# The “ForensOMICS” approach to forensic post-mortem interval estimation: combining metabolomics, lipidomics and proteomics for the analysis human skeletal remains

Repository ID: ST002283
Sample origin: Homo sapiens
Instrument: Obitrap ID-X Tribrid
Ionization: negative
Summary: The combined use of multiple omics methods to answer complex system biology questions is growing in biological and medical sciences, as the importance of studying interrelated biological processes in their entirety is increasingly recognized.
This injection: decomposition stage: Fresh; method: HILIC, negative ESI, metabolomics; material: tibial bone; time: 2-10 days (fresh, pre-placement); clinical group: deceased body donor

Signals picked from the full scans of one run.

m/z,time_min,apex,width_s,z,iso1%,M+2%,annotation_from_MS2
951.230,6.15,6.6e5,5,1,84,79,
559.344,6.15,2.6e5,98,-,-,-,
697.523,6.19,3.8e5,17,1,48,-,
706.596,6.30,1.7e5,7,1,53,14,
1021.714,6.33,1.6e5,31,-,-,-,
906.612,6.38,8.3e5,6,1,53,19,C47H88NO15-
681.528,6.39,2.7e5,9,-,-,-,
883.537,6.43,9.5e5,9,-,-,-,
945.506,6.43,1.9e5,9,1,49,-,
1173.756,6.45,3.1e5,5,1,87,-,
800.529,6.45,1.8e5,7,1,33,-,
747.563,6.45,5.5e7,6,1,46,12,
687.538,6.45,8.7e5,6,1,48,12,
877.520,6.45,4.6e5,7,1,46,13,
741.814,6.45,1.9e5,5,-,-,-,
753.374,6.45,1.9e5,5,-,-,-,
815.550,6.46,4.4e6,8,1,47,13,
697.523,6.46,3.3e5,12,-,-,-,
659.399,6.46,3.1e5,96,-,-,-,
737.535,6.47,7.1e5,7,1,45,38,
799.526,6.47,4.2e5,7,-,-,-,
616.350,6.47,3.1e5,120,-,-,-,
805.521,6.47,2.5e5,9,-,-,-,
764.552,6.47,2.2e5,7,-,-,-,
884.540,6.48,4.5e5,9,-,-,-,
791.601,6.49,2.8e5,6,1,48,-,
1175.769,6.50,2.2e5,6,1,70,34,
951.523,6.51,3.1e5,10,1,48,15,
659.511,6.54,1.7e5,6,1,38,-,
817.616,6.55,7.4e5,7,1,55,17,
809.611,6.55,1.7e5,6,1,64,15,
773.578,6.58,1.1e6,8,1,48,13,SM 36:2;O2; C41H81N2O6P [M+HCOO]-
843.631,6.62,4.4e5,7,1,56,17,
707.543,6.62,1.7e5,9,1,44,12,
802.557,6.73,9.2e5,6,1,51,15,
554.476,6.75,4.8e6,6,1,38,7,C33H64NO5-
544.448,6.75,2.0e6,5,1,36,34,
571.466,6.75,1.2e6,6,-,-,-,
668.454,6.75,9.1e5,6,1,55,16,
622.463,6.75,3.4e5,6,1,36,11,
593.487,6.76,1.9e5,6,1,34,-,
705.528,6.79,2.8e5,7,1,42,-,
761.579,6.79,2.2e5,7,1,45,-,
733.559,6.79,2.2e5,13,-,-,-,
828.572,6.79,1.9e5,6,1,59,-,
779.601,6.79,1.9e5,6,1,54,12,
744.560,6.82,5.4e5,6,1,51,15,C41H78NO10-
885.552,6.82,3.6e5,6,1,45,15,
749.578,6.83,7.0e6,6,1,45,11,
817.565,6.83,9.5e5,6,1,53,14,C41H83N2NaO10P-
817.616,6.83,5.1e5,6,1,55,-,
731.544,6.84,4.4e5,6,1,42,-,
805.617,6.85,6.5e5,7,-,-,-,
580.492,6.88,4.4e6,6,1,39,8,C35H66NO5-
843.631,6.88,3.9e5,6,1,59,19,
648.479,6.88,3.0e5,6,1,41,10,C36H67NNaO7-
570.463,6.89,1.8e6,6,-,-,-,
597.482,6.89,1.0e6,6,1,40,9,
694.469,6.89,8.2e5,5,1,50,17,
593.439,6.89,2.2e5,5,1,46,9,
572.461,6.90,6.2e5,5,1,34,8,
835.624,6.90,2.1e5,7,1,56,-,
759.574,6.90,2.0e5,9,1,49,-,
831.632,6.91,2.9e5,6,1,57,-,
1025.248,6.96,6.9e5,5,1,90,81,
559.344,6.96,2.4e5,36,1,40,-,
897.552,6.96,1.7e5,6,1,53,18,
761.578,6.98,3.1e6,6,1,48,15,
829.566,6.98,4.7e5,6,1,52,18,
785.590,7.06,3.1e5,8,1,56,21,
805.618,7.11,8.7e5,6,1,55,-,
793.616,7.11,3.6e5,10,1,50,-,
544.311,7.11,3.0e5,8,-,-,-,
975.704,7.11,2.5e5,6,1,57,-,
949.690,7.11,1.7e5,6,1,55,-,
833.646,7.12,3.6e5,5,1,49,-,
379.267,7.12,3.5e5,15,1,20,-,
979.697,7.12,2.6e5,6,-,-,-,
556.492,7.12,2.4e5,5,1,38,-,C33H66NO5-
1005.718,7.12,2.3e5,6,-,-,-,
835.624,7.12,1.9e5,6,-,-,-,
446.903,7.13,2.2e5,25,-,-,-,
378.916,7.14,3.0e5,24,-,-,-,
452.920,7.14,2.3e5,12,-,-,-,
377.271,7.15,1.1e7,7,1,25,2,
367.242,7.15,1.5e6,6,1,24,38,
819.632,7.15,1.0e6,6,1,53,15,
658.397,7.15,6.1e5,106,-,-,-,
831.632,7.15,6.0e5,5,1,58,-,
691.534,7.15,5.4e5,6,1,47,82,
962.697,7.15,3.9e5,19,-,-,-,
455.248,7.15,3.4e5,6,1,26,-,
485.271,7.15,3.1e5,5,1,40,-,
1007.731,7.15,2.4e5,6,1,58,-,
999.720,7.15,1.9e5,6,1,69,42,
1006.720,7.15,1.8e5,6,-,-,-,
1039.760,7.15,1.8e5,5,1,46,30,
980.702,7.15,1.8e5,6,1,99,-,
964.710,7.15,1.7e5,7,-,-,-,
421.297,7.15,1.6e5,7,1,26,-,
681.504,7.15,1.6e5,6,-,-,-,
394.261,7.16,7.4e5,7,1,23,-,
935.678,7.16,4.6e5,7,1,56,-,
416.281,7.16,4.0e5,7,1,25,-,
733.559,7.16,3.1e5,6,-,-,-,
569.334,7.16,2.2e5,12,1,43,18,
384.933,7.16,2.0e5,33,-,-,-,
403.286,7.16,1.9e5,11,1,28,-,
952.668,7.16,1.9e5,5,1,92,-,
514.891,7.16,1.9e5,26,1,12,-,
951.666,7.16,1.8e5,4,-,-,-,
508.347,7.18,2.4e5,54,-,-,-,
530.368,7.19,1.7e5,89,-,-,-,
845.646,7.22,3.3e5,8,1,56,22,
558.463,7.26,1.3e6,5,1,35,30,
961.693,7.26,5.7e5,18,-,-,-,
682.469,7.26,5.3e5,6,1,46,-,
489.393,7.26,2.1e5,8,1,35,22,
636.479,7.26,1.7e5,5,1,47,-,C35H67NNaO7-
568.492,7.28,3.1e6,6,1,37,8,C34H66NO5-
585.482,7.28,6.8e5,6,1,39,7,
607.455,7.30,4.6e5,5,1,43,10,
598.503,7.30,8.3e5,5,1,41,10,C35H68NO6-
588.474,7.31,4.4e5,5,1,36,31,
763.595,7.31,2.3e5,4,1,50,-,
615.492,7.31,1.7e5,5,1,43,-,
719.544,7.34,2.2e5,6,1,52,-,
987.709,7.37,1.3e6,14,1,65,-,
594.507,7.37,1.8e5,6,-,-,-,
833.647,7.37,1.6e5,8,-,-,-,
709.559,7.38,3.4e5,6,1,47,13,
759.575,7.38,2.6e5,6,1,55,-,
721.559,7.38,1.9e5,6,1,49,15,
977.683,7.38,1.7e5,9,-,-,-,
778.557,7.40,1.5e6,5,1,46,14,
819.632,7.40,4.4e5,8,1,50,19,
846.543,7.40,2.3e5,5,1,49,18,
945.699,7.43,2.2e5,27,1,66,-,
845.647,7.44,4.7e5,7,1,53,17,
765.568,7.45,2.7e5,6,1,45,41,
747.574,7.45,2.2e5,13,1,54,16,
775.594,7.45,9.9e6,6,1,48,12,C42H84N2O8P-
843.581,7.45,1.4e6,6,1,54,15,C43H85N2NaO10P-
905.551,7.45,1.9e5,5,1,43,18,
911.568,7.46,4.3e5,6,1,53,-,
872.559,7.46,2.9e5,6,1,53,18,
979.555,7.46,1.8e5,6,1,47,15,
715.569,7.46,1.7e5,6,-,-,-,
804.573,7.47,2.0e6,6,1,48,14,
519.403,7.51,2.6e5,5,1,34,-,
971.714,7.53,4.6e5,22,-,-,-,
801.610,7.56,8.0e5,6,1,50,13,SM 38:2;O2; C43H85N2O6P [M+HCOO]-
827.625,7.56,4.9e5,7,1,51,18,SM 40:3;O2; C45H87N2O6P [M+HCOO]-
709.559,7.56,4.6e5,6,1,46,12,
707.544,7.57,6.6e5,5,1,45,-,
559.344,7.57,2.8e5,31,1,36,-,
735.575,7.61,1.4e6,6,1,47,13,
1099.267,7.61,5.5e5,5,1,103,104,
781.579,7.61,2.1e5,6,1,47,22,
853.640,7.62,5.8e5,5,1,45,15,
972.718,7.62,3.1e5,21,-,-,-,
773.590,7.62,2.7e5,6,1,53,-,
733.559,7.63,7.7e5,6,1,54,-,
481.328,7.63,2.7e5,34,-,-,-,
807.596,7.64,2.2e5,8,1,49,-,
761.590,7.65,2.0e6,8,1,50,9,
830.588,7.65,8.4e5,5,1,50,15,
829.578,7.65,2.1e5,7,-,-,-,
788.609,7.69,5.6e5,6,-,-,-,
566.513,7.69,1.6e5,5,1,35,-,
572.479,7.72,1.1e7,7,1,38,31,
599.497,7.72,4.1e6,7,1,38,8,
696.485,7.72,4.0e6,7,1,50,16,
621.518,7.72,8.0e5,7,1,39,10,
676.516,7.72,2.9e5,7,1,42,13,
937.692,7.72,2.2e5,39,-,-,-,
595.485,7.72,1.9e5,7,1,40,-,
648.485,7.72,1.9e5,7,-,-,-,
582.508,7.73,6.5e7,5,1,40,8,C35H68NO5-
650.495,7.73,2.5e6,6,1,41,9,
1109.988,7.73,1.2e6,5,1,83,64,
1120.017,7.73,1.1e6,4,1,79,30,
536.501,7.73,5.9e5,5,1,34,10,
578.550,7.73,2.3e5,3,-,-,-,
586.505,7.73,2.0e5,4,-,-,-,
694.490,7.73,1.9e5,7,1,39,-,
634.470,7.73,1.9e5,5,1,35,-,
712.465,7.74,1.7e5,5,1,45,-,
748.573,7.76,1.8e5,8,-,-,-,
830.684,7.76,1.8e5,7,-,-,-,
777.609,7.78,1.5e6,5,1,44,12,C42H86N2O8P-
845.596,7.78,2.4e5,5,1,52,-,C43H87N2NaO10P-
787.606,7.82,2.0e6,6,1,54,-,
833.611,7.82,2.0e5,7,1,42,-,
855.593,7.82,1.9e5,6,1,73,-,
608.523,7.84,1.7e6,5,1,45,9,C37H70NO5-
598.494,7.84,6.1e5,5,-,-,-,
625.513,7.84,3.0e5,5,1,37,8,
722.500,7.84,2.2e5,5,1,49,15,
953.682,7.87,2.1e5,16,-,-,-,
